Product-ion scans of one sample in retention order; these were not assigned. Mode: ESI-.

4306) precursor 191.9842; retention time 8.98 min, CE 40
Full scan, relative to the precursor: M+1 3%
Product m/z|Abundance
59.014|999
107.926|41

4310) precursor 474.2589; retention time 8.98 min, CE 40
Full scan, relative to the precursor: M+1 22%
Product m/z|Abundance
50.923|454
186.126|455
191.146|453
237.237|508
243.150|549
474.256|999

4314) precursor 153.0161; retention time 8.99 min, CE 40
Product m/z|Abundance
57.920|58
77.873|63
133.010|999
153.016|156

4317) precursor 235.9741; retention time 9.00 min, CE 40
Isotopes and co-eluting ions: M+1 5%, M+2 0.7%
Product m/z|Abundance
59.014|999
60.017|20
191.985|74
208.951|27
235.974|46

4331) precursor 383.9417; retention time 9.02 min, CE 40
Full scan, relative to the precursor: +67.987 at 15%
Product m/z|Abundance
59.014|999
90.012|164
107.012|155
116.039|153
207.979|225
212.980|144
217.918|189
235.975|280
287.130|177

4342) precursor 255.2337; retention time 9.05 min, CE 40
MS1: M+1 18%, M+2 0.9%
Product m/z|Abundance
202.993|6
255.234|999

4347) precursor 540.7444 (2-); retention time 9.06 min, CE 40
Product m/z|Abundance
106.753|769
114.181|999
222.885|794
225.649|766
268.589|877
276.033|827
302.286|984
355.004|845
896.891|795
979.128|935

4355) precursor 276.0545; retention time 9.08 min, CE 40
Product m/z|Abundance
52.325|752
52.645|872
74.527|889
83.396|786
90.217|815
123.858|753
131.014|999
158.596|710
194.694|847

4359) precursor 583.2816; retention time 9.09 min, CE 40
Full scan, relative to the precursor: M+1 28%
Product m/z|Abundance
70.002|223
115.921|999
130.945|459
170.847|182
208.816|285
302.309|466
360.850|206
493.300|198

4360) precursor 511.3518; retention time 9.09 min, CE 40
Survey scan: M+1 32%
Product m/z|Abundance
55.083|475
59.014|558
98.056|401
100.912|439
145.087|474
155.069|427
451.329|999

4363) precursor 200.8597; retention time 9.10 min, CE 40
Product m/z|Abundance
59.014|118
99.926|999
100.926|30
200.860|674

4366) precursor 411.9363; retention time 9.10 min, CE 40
Product m/z|Abundance
55.772|386
59.014|999
144.971|413
302.284|770

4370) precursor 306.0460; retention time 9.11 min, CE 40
Product m/z|Abundance
80.970|645
174.026|841
175.022|684
288.035|999

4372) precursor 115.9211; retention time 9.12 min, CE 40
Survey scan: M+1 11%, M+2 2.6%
Product m/z|Abundance
99.926|408
100.926|13
115.921|999

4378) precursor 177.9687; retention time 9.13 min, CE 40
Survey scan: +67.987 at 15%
Product m/z|Abundance
51.160|28
54.225|29
59.014|999
98.006|30
148.198|32
169.825|31

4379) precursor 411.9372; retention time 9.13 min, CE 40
Product m/z|Abundance
59.014|999
88.935|436
110.075|450
203.834|443
235.974|881
302.280|681
302.312|665

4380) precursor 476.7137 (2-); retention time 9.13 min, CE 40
Product m/z|Abundance
66.096|875
66.289|780
97.083|843
107.298|852
131.771|813
168.120|999
215.805|816
375.173|751
592.090|834
757.469|962

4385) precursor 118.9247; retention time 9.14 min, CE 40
Product m/z|Abundance
99.926|21
101.924|73
118.925|999

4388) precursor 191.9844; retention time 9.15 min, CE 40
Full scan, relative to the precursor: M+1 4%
Product m/z|Abundance
50.896|20
59.014|999
65.036|21
80.871|22
80.877|20
107.927|62
149.938|22

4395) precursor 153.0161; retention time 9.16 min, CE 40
Product m/z|Abundance
114.189|85
133.010|999
153.017|193

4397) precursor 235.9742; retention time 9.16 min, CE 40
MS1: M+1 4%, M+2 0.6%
Product m/z|Abundance
59.014|999
191.985|82
208.951|31
235.974|47

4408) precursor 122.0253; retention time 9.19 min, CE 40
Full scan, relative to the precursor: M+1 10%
Product m/z|Abundance
66.035|458
79.027|96
94.030|999
114.986|101
122.025|869

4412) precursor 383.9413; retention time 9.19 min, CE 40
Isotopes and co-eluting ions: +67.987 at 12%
Product m/z|Abundance
53.957|183
59.014|999
88.862|199
173.069|182
207.981|328
235.973|538
258.819|197
302.294|252
343.827|196

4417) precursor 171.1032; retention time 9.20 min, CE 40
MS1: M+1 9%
Product m/z|Abundance
127.114|109
171.103|999

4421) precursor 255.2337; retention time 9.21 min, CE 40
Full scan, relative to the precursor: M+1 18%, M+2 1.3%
Product m/z|Abundance
63.808|13
255.234|999

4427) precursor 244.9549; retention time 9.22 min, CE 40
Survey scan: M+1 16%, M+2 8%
Product m/z|Abundance
57.971|49
130.013|44
142.925|999
143.925|85
175.083|47
215.135|46
226.858|44
244.955|483

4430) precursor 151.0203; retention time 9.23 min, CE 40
Product m/z|Abundance
50.038|119
54.085|134
118.900|170
131.015|999
132.013|372
136.017|517

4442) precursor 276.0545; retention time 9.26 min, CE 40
Product m/z|Abundance
74.525|702
86.471|653
97.404|762
108.458|699
113.448|819
114.172|999
130.018|931
131.014|809
145.030|980
175.627|700
231.359|861

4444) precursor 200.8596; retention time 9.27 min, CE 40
Product m/z|Abundance
59.014|118
99.926|999
100.926|35
200.860|681

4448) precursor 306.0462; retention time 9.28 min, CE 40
Product m/z|Abundance
63.927|714
72.147|764
80.961|783
90.357|727
106.756|672
288.036|999

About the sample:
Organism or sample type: Mus musculus
MS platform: Thermo Q Exactive HF hybrid Orbitrap
Study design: Metabolomics of the anterior cingulate cortex of two autism mouse models (Shank3b knockout and FMR1 knockout) compared with their wild-type controls. The design has four mice per genotype plus pooled QC runs.
Preparation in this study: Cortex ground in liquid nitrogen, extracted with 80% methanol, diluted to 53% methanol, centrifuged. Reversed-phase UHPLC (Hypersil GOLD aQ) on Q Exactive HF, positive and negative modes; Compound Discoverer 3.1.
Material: anterior cingulate cortex
Genotype: Shank3b knockout
Run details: sample source: Anterior Cingulate Cortex; chromatography: Reversed phase; Thermo Hypersil GOLD aQ (100 x 2.1mm,1.9um)
Study: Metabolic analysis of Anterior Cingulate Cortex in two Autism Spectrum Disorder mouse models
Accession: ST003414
